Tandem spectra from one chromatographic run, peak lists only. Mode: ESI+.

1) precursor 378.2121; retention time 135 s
strong (>30%): 361.136
medium (5-30%): 111.133 163.195 206.905 237.013 249.079 257.242 287.299 316.229 318.982 321.014 335.161 362.183 373.141

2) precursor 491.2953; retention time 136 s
strong (>30%): 400.783 427.146 431.271 432.425 473.110 474.004
medium (5-30%): 127.170 216.197 285.126 286.233 372.785 396.386 403.293 483.021

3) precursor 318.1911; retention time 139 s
strong (>30%): 301.144
medium (5-30%): 97.081 99.078 113.100 115.081 126.972 156.995 169.154 255.233 273.170 283.117
weak (<5%): 137.041 167.103

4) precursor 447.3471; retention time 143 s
strong (>30%): 141.112 289.233
medium (5-30%): 149.004 288.246 307.293 342.764 359.155 429.240 430.192 431.229

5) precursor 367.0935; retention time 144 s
strong (>30%): 309.060 340.100 349.290
medium (5-30%): 193.168 253.130 279.297 331.332 332.307
weak (<5%): 261.319 307.238 321.272 323.220

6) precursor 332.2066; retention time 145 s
strong (>30%): 297.230 315.148
medium (5-30%): 101.104 169.173 213.040 255.158 257.122 269.146 287.183 314.318 315.865
weak (<5%): 289.001 290.900

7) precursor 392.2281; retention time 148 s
strong (>30%): 149.043 157.087 169.199 279.316 357.276 374.259 375.258
medium (5-30%): 99.114 115.132 150.062 183.045 262.251 280.213 347.056

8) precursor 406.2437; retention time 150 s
strong (>30%): 276.187 343.352 388.173 389.293
medium (5-30%): 101.118 157.101 187.161 325.032 329.186 345.218 347.073 361.221 371.396 378.438

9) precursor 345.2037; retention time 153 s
strong (>30%): 328.236 329.155
medium (5-30%): 99.118 113.140 125.102 216.110 269.031 271.200 283.117 295.043 295.916 301.211 302.108 311.125

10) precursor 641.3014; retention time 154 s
strong (>30%): 267.299 623.347 624.105
medium (5-30%): 280.783 340.049 366.976 447.205 480.470 505.343 543.553 578.923 598.932 612.930 624.920

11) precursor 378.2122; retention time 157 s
strong (>30%): 97.110 99.138 111.132 113.090 114.929 343.235 360.248 361.257
medium (5-30%): 93.053 101.008 123.128 127.066 157.093 315.170

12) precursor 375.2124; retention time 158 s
strong (>30%): 357.165 358.240
medium (5-30%): 111.109 126.069 197.174 255.258 277.127 293.217 297.165 299.241 329.365 330.294 331.228 367.105

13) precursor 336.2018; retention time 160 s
strong (>30%): 318.223 319.190
medium (5-30%): 201.249 208.129 245.064 266.298 272.118 273.241 276.265 290.360 291.112 300.219 301.198 320.085

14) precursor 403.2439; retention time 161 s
strong (>30%): 385.155 386.210
medium (5-30%): 202.189 203.098 358.353 394.220 394.938
weak (<5%): 314.343 386.811

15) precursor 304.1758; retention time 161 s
strong (>30%): 173.081 220.108
medium (5-30%): 115.039 258.149
weak (<5%): 190.086

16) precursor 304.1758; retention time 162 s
strong (>30%): 173.080 220.081 286.151 287.138
medium (5-30%): 221.176 227.037 241.222 248.208 259.249 260.287 269.125 272.186
weak (<5%): 268.250 276.328

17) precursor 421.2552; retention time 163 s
strong (>30%): 403.226 404.183 412.760
medium (5-30%): 319.177 320.215 337.081 365.216 375.275 377.308 385.251 386.205 389.301 412.111 413.384

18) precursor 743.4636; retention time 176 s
strong (>30%): 363.172
medium (5-30%): 197.007 307.109 417.218 419.235 519.159 531.789 583.047
weak (<5%): 109.112 297.359 435.219 588.206 629.500 709.070

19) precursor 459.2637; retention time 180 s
strong (>30%): 403.203
medium (5-30%): 347.141 459.266

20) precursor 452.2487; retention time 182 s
strong (>30%): 435.351
medium (5-30%): 99.034 113.018 396.151 407.320 433.513 434.306 443.799
weak (<5%): 123.055

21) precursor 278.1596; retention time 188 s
strong (>30%): 215.116 243.119 260.097 261.125
medium (5-30%): 115.060 125.072 143.089 164.213 169.148 187.159 204.137 218.194 232.223 250.290

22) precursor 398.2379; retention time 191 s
strong (>30%): 363.242 380.284 381.199
medium (5-30%): 160.005 210.226 211.199 295.188 329.217 353.224 362.415 367.401 379.251 388.333 390.272

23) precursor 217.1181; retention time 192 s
strong (>30%): 98.060 138.091 172.097 217.122
medium (5-30%): 99.044 111.068 123.080 147.080 154.123 155.071 156.102 159.117 175.112 189.128

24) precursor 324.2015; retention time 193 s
strong (>30%): 289.119 306.197 307.130 316.304
medium (5-30%): 240.118 264.278 265.131 266.216 278.228 279.192 288.178 296.248
weak (<5%): 123.108

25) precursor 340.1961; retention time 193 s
strong (>30%): 95.085 97.101 102.056 109.101 121.101 122.104 125.877 133.086 135.117 136.121 276.227 277.014 322.210 322.270

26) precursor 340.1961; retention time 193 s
strong (>30%): 322.230
medium (5-30%): 95.111 110.122 133.133 168.192 199.166 243.300 265.296 294.321 295.310 304.326 308.300 318.330 323.239

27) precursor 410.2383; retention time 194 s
strong (>30%): 392.275
medium (5-30%): 97.008 98.963 113.017 123.059 131.068 141.130 329.188 347.208 365.221 374.300 375.240 391.320 393.208

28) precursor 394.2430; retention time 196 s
strong (>30%): 376.326 377.193
medium (5-30%): 97.094 99.084 113.013 123.055 125.085 209.227 318.204 331.233 348.298 358.442 359.213 375.399

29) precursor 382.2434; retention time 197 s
strong (>30%): 364.281
medium (5-30%): 322.295 336.359 337.274 346.242 347.124 350.249 365.243
weak (<5%): 327.111

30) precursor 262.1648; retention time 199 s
strong (>30%): 217.094
medium (5-30%): 127.037 227.054 244.161 245.122

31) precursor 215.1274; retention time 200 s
strong (>30%): 97.056 123.081 197.125
medium (5-30%): 74.109 99.060 121.163 155.130 156.137 157.132 179.106 181.169 183.220 187.059 198.175

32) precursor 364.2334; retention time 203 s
strong (>30%): 346.250
medium (5-30%): 109.147 113.079 123.062 292.271 301.236 308.228 318.274 319.286 328.392 329.228 347.195
weak (<5%): 125.115 141.136

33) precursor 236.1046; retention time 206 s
strong (>30%): 159.039 218.121 219.110
medium (5-30%): 97.134 160.165 173.151 178.139

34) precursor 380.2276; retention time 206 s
strong (>30%): 362.231 363.248
medium (5-30%): 97.065 99.087 115.146 123.156 296.184 334.239 335.311 338.207 344.152 345.202 348.333
weak (<5%): 322.206

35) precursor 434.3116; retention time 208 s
strong (>30%): 416.301 417.280
medium (5-30%): 123.150 335.131 376.253 381.471 383.281 389.229 392.378 399.234 402.272 426.284
weak (<5%): 115.138 157.123

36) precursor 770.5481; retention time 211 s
strong (>30%): 753.609
medium (5-30%): 394.238 395.321 717.430 725.520 735.594 752.562 762.483
weak (<5%): 734.840

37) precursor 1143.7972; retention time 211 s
strong (>30%): 841.284 1107.954 1125.883 1143.784
medium (5-30%): 404.403 603.287 651.634 777.601 872.425 873.665 901.715 1058.656 1101.083 1126.929

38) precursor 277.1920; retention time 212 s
strong (>30%): 259.149
medium (5-30%): 123.088 149.087 189.172 203.072 205.122 217.098 219.152 221.126 231.132 235.250 241.117 249.120 260.101

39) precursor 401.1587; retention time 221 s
strong (>30%): 265.124 383.186
medium (5-30%): 119.044 384.251 392.879

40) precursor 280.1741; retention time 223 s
strong (>30%): 145.017 204.951 206.054 262.195 263.165
medium (5-30%): 89.030 149.028 150.130 151.085 207.117 245.251
weak (<5%): 222.199

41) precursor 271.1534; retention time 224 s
strong (>30%): 197.087 253.157
medium (5-30%): 113.059 137.042 138.033 139.078 169.067 171.097 182.993 211.161 225.126 235.149 239.193 254.156

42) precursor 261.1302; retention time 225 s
strong (>30%): 243.166
medium (5-30%): 139.015 149.069 161.104 185.228 201.245 203.195 205.124 215.132 217.267 219.205 225.214 233.192 244.281

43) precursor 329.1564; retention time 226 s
strong (>30%): 183.071 197.107 255.111
medium (5-30%): 123.047 137.038 139.047 181.105 195.097 211.184 239.181 251.024 252.947 269.158 311.121

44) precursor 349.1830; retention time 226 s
strong (>30%): 289.183 291.159 331.265
medium (5-30%): 193.152 221.207 233.261 235.101 249.095 261.234 275.198 293.286 303.339 305.239 313.306

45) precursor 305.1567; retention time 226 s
strong (>30%): 287.211 305.152
medium (5-30%): 123.152 149.174 183.167 233.130 245.225 247.230 248.728 259.191 261.234 273.135 275.183 288.238

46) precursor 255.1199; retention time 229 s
strong (>30%): 123.042 137.060 181.120 237.221
medium (5-30%): 173.054 187.076 195.143 197.093 209.181 219.155 223.266
weak (<5%): 139.153 238.222

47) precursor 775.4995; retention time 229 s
strong (>30%): 398.242 399.245 400.247

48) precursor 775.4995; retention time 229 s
strong (>30%): 398.337 399.277 400.216

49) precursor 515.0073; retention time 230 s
strong (>30%): 104.992 186.995 268.998

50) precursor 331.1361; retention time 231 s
strong (>30%): 249.042 271.137 313.208 331.138
medium (5-30%): 175.180 197.118 198.155 253.041 255.009 256.122 257.151 273.159 275.100 314.306

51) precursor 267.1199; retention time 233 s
strong (>30%): 179.135 193.067 197.185 209.120 249.158
medium (5-30%): 121.056 123.161 153.118 169.112 181.153 207.113 221.206 231.254 235.137

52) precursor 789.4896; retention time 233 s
strong (>30%): 398.241 414.236

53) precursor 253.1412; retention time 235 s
strong (>30%): 195.102 235.121
medium (5-30%): 123.126 140.173 165.088 175.172 179.142 183.058 193.122 197.093 207.104 217.198 221.110 236.176

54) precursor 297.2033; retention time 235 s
strong (>30%): 227.041
medium (5-30%): 179.128 181.101 195.092 196.063 279.192
weak (<5%): 223.122 265.258

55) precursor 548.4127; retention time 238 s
strong (>30%): 171.107 172.150 173.145 376.302 377.258
weak (<5%): 531.378

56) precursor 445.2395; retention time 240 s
strong (>30%): 195.080 253.271 313.167 371.203 385.283 427.294 428.401 429.188 436.755
medium (5-30%): 181.125 239.161 255.127 311.281 437.356

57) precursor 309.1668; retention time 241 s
strong (>30%): 221.128 249.169 251.160 253.134 277.224 291.208
medium (5-30%): 123.082 179.155 193.172 195.174 235.226 239.214 263.197 273.228

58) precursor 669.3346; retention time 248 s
strong (>30%): 295.229 652.271
medium (5-30%): 340.053 639.081
weak (<5%): 650.719

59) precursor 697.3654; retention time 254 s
strong (>30%): 323.370 680.288
medium (5-30%): 305.277 339.960 678.810

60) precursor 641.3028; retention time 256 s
strong (>30%): 267.242 624.272
medium (5-30%): 340.018 623.168 633.192
weak (<5%): 543.468 611.135

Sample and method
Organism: Homo sapiens
Mass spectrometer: LTQ Orbitrap Velos
This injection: extract: MPLEx chloroform phase (lipids); time: 24 h; method: lipidomics, positive mode, HSS T3 column, LTQ Orbitrap Velos; material: primary human microvascular endothelial cells; treatment: icMERS-CoV infection
Study: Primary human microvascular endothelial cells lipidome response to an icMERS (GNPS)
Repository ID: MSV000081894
